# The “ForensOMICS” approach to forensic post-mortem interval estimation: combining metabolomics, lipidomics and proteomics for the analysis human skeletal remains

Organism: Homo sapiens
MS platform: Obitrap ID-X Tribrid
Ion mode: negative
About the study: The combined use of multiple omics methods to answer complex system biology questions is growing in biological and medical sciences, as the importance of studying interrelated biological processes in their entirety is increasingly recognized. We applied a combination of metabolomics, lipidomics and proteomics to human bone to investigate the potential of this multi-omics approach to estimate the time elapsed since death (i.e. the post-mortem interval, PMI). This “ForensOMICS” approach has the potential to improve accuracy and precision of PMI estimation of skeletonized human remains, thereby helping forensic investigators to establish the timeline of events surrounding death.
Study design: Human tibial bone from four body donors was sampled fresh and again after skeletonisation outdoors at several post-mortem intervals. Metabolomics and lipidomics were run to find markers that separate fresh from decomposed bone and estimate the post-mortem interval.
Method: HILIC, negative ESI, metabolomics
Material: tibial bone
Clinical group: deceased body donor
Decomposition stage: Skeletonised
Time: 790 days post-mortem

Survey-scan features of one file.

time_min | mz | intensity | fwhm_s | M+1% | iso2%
2.83 | 354.030 | 2.7e4 | 8 | - | -
2.83 | 761.543 | 2.4e4 | 6 | - | -
2.84 | 388.174 | 3.8e4 | 6 | - | -
2.84 | 760.414 | 3.3e4 | 6 | - | -
2.84 | 600.811 | 3.2e4 | 12 | - | -
2.84 | 532.822 | 3.2e4 | 12 | - | -
2.84 | 359.261 | 3.1e4 | 9 | - | -
2.84 | 441.332 | 2.5e4 | 6 | - | -
2.84 | 837.164 | 2.4e4 | 7 | - | -
2.85 | 653.464 | 6.9e4 | 7 | - | -
2.85 | 470.358 | 6.8e4 | 4 | - | -
2.85 | 572.341 | 5.2e4 | 7 | 38 | -
2.85 | 546.311 | 4.7e4 | 10 | - | -
2.85 | 468.895 | 3.6e4 | 12 | - | -
2.85 | 476.157 | 3.4e4 | 7 | - | -
2.85 | 453.924 | 3.4e4 | 9 | - | -
2.85 | 377.235 | 3.2e4 | 8 | - | -
2.85 | 379.320 | 2.9e4 | 8 | - | -
2.85 | 765.577 | 2.9e4 | 12 | - | -
2.85 | 455.278 | 2.7e4 | 5 | - | -
2.85 | 358.149 | 2.7e4 | 14 | - | -
2.85 | 538.382 | 2.7e4 | 7 | - | -
2.85 | 749.516 | 2.5e4 | 4 | - | -
2.85 | 440.133 | 2.4e4 | 3 | - | -
2.85 | 733.438 | 2.4e4 | 14 | - | -
2.86 | 377.243 | 7.4e4 | 10 | - | -
2.86 | 374.316 | 6.6e4 | 5 | - | -
2.86 | 471.379 | 6.2e4 | 5 | - | -
2.86 | 649.371 | 4.4e4 | 16 | - | -
2.86 | 499.348 | 3.3e4 | 9 | - | -
2.86 | 391.250 | 2.8e4 | 8 | - | -
2.87 | 775.180 | 1.1e5 | 6 | 58 | 58
2.87 | 570.337 | 1.0e5 | 11 | - | -
2.87 | 397.087 | 9.6e4 | 11 | 21 | -
2.87 | 373.043 | 9.1e4 | 12 | - | -
2.87 | 411.268 | 9.0e4 | 10 | 38 | 39
2.87 | 772.483 | 8.7e4 | 14 | - | -
2.87 | 452.860 | 8.7e4 | 18 | - | -
2.87 | 600.373 | 8.6e4 | 13 | - | -
2.87 | 763.573 | 8.1e4 | 14 | - | -
2.87 | 376.295 | 7.2e4 | 5 | - | -
2.87 | 567.410 | 7.1e4 | 6 | 36 | -
2.87 | 806.623 | 6.1e4 | 10 | - | -
2.87 | 543.366 | 5.4e4 | 5 | - | -
2.87 | 494.150 | 5.4e4 | 17 | - | -
2.87 | 463.325 | 5.3e4 | 13 | - | -
2.87 | 686.427 | 5.1e4 | 13 | 52 | -
2.87 | 437.311 | 5.0e4 | 6 | - | -
2.87 | 620.408 | 4.9e4 | 4 | - | -
2.87 | 577.409 | 4.8e4 | 3 | 49 | -
2.87 | 409.289 | 4.8e4 | 9 | - | -
2.87 | 496.971 | 4.7e4 | 15 | - | -
2.87 | 729.609 | 4.7e4 | 5 | - | -
2.87 | 583.213 | 4.4e4 | 17 | - | -
2.87 | 686.563 | 4.3e4 | 8 | - | -
2.87 | 534.282 | 4.0e4 | 13 | - | -
2.87 | 586.358 | 3.9e4 | 12 | - | -
2.87 | 530.932 | 3.9e4 | 13 | - | -
2.87 | 429.177 | 3.9e4 | 4 | - | -
2.87 | 367.320 | 3.9e4 | 9 | - | -
2.87 | 903.553 | 3.8e4 | 10 | - | -
2.87 | 757.157 | 3.6e4 | 8 | - | -
2.87 | 376.106 | 3.3e4 | 9 | - | -
2.87 | 410.292 | 3.2e4 | 11 | - | -
2.87 | 1103.012 | 3.2e4 | 4 | - | -
2.87 | 508.372 | 3.2e4 | 8 | - | -
2.87 | 612.298 | 3.1e4 | 12 | - | -
2.87 | 678.478 | 3.1e4 | 7 | - | -
2.87 | 460.329 | 3.0e4 | 8 | - | -
2.87 | 365.304 | 2.9e4 | 5 | - | -
2.87 | 448.994 | 2.9e4 | 12 | - | -
2.87 | 375.319 | 2.8e4 | 6 | - | -
2.87 | 529.287 | 2.8e4 | 4 | - | -
2.87 | 557.382 | 2.7e4 | 4 | - | -
2.87 | 640.298 | 2.7e4 | 11 | - | -
2.87 | 651.472 | 2.7e4 | 5 | - | -
2.87 | 396.889 | 2.4e4 | 17 | - | -
2.88 | 683.420 | 9.6e4 | 14 | 46 | -
2.88 | 1104.968 | 7.3e4 | 5 | 40 | 40
2.88 | 438.287 | 7.0e4 | 13 | - | -
2.88 | 641.512 | 6.9e4 | 5 | 47 | -
2.88 | 683.153 | 6.5e4 | 10 | - | -
2.88 | 400.146 | 6.1e4 | 6 | - | -
2.88 | 751.140 | 5.6e4 | 7 | - | -
2.88 | 642.376 | 5.2e4 | 15 | - | -
2.88 | 475.325 | 4.2e4 | 4 | - | -
2.88 | 528.290 | 3.9e4 | 8 | - | -
2.88 | 1008.663 | 3.8e4 | 4 | - | -
2.88 | 1046.004 | 3.6e4 | 3 | - | -
2.88 | 643.523 | 3.6e4 | 5 | - | -
2.88 | 614.492 | 3.4e4 | 4 | - | -
2.88 | 396.217 | 3.3e4 | 4 | - | -
2.88 | 774.485 | 3.3e4 | 13 | - | -
2.88 | 366.266 | 3.1e4 | 6 | - | -
2.88 | 588.445 | 2.9e4 | 4 | - | -
2.88 | 647.428 | 2.8e4 | 8 | - | -
2.88 | 375.040 | 2.8e4 | 5 | - | -
2.88 | 489.341 | 2.5e4 | 13 | - | -
2.89 | 384.873 | 7.5e4 | 15 | - | -
2.89 | 547.179 | 5.4e4 | 7 | - | -
